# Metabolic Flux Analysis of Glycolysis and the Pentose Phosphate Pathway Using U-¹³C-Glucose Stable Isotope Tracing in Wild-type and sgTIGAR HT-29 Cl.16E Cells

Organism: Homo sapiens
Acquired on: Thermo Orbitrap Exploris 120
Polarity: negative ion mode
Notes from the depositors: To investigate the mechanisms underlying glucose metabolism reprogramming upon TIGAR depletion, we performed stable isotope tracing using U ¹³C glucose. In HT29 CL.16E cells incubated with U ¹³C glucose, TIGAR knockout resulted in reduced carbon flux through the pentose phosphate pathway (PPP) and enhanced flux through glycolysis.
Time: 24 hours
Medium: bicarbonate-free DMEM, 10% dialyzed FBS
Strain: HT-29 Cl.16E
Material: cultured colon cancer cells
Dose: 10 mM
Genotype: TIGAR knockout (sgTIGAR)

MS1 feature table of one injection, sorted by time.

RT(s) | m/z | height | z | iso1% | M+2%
23 | 490.0842 | 3.5e5 | - | - | -
23 | 183.0119 | 2.2e5 | - | - | -
23 | 630.4851 | 1.7e6 | 1 | 42 | -
23 | 157.0240 | 1.5e6 | - | - | -
23 | 737.2322 | 1.3e6 | 1 | 49 | 68
23 | 347.2034 | 1.2e6 | - | - | -
23 | 685.2901 | 9.1e5 | 1 | 62 | -
23 | 669.4366 | 8.4e5 | 1 | 43 | -
23 | 295.2956 | 8.2e5 | - | - | -
23 | 845.6101 | 8.1e5 | - | - | -
23 | 201.0710 | 7.8e5 | - | - | -
23 | 585.5098 | 7.4e5 | - | - | -
23 | 225.0252 | 4.9e5 | - | - | -
23 | 349.2053 | 4.4e5 | - | - | -
23 | 224.0316 | 3.8e5 | - | - | -
23 | 847.6172 | 1.4e6 | - | - | -
23 | 821.5955 | 1.0e6 | - | - | -
23 | 134.8947 | 9.8e5 | - | - | -
23 | 299.3091 | 8.6e5 | - | - | -
23 | 277.1809 | 5.6e5 | - | - | -
23 | 865.6776 | 3.9e5 | - | - | -
23 | 830.5923 | 3.8e5 | - | - | -
23 | 299.2017 | 1.5e6 | - | - | -
23 | 200.0120 | 1.4e6 | - | - | -
23 | 267.2732 | 1.1e6 | - | - | -
23 | 91.0302 | 1.1e6 | - | - | -
23 | 158.0611 | 8.9e5 | - | - | -
23 | 266.1475 | 7.8e5 | - | - | -
23 | 862.6676 | 7.4e5 | 1 | 67 | -
23 | 353.2002 | 6.9e5 | - | - | -
23 | 184.9843 | 6.6e5 | - | - | -
23 | 842.5913 | 6.4e5 | - | - | -
23 | 640.3998 | 6.2e5 | - | - | -
23 | 723.5155 | 5.7e5 | - | - | -
23 | 149.0608 | 5.4e5 | - | - | -
23 | 860.6609 | 4.2e5 | - | - | -
23 | 136.8917 | 4.0e5 | - | - | -
24 | 271.2866 | 1.8e6 | - | - | -
24 | 277.2173 | 8.4e5 | - | - | -
24 | 775.5715 | 7.5e5 | - | - | -
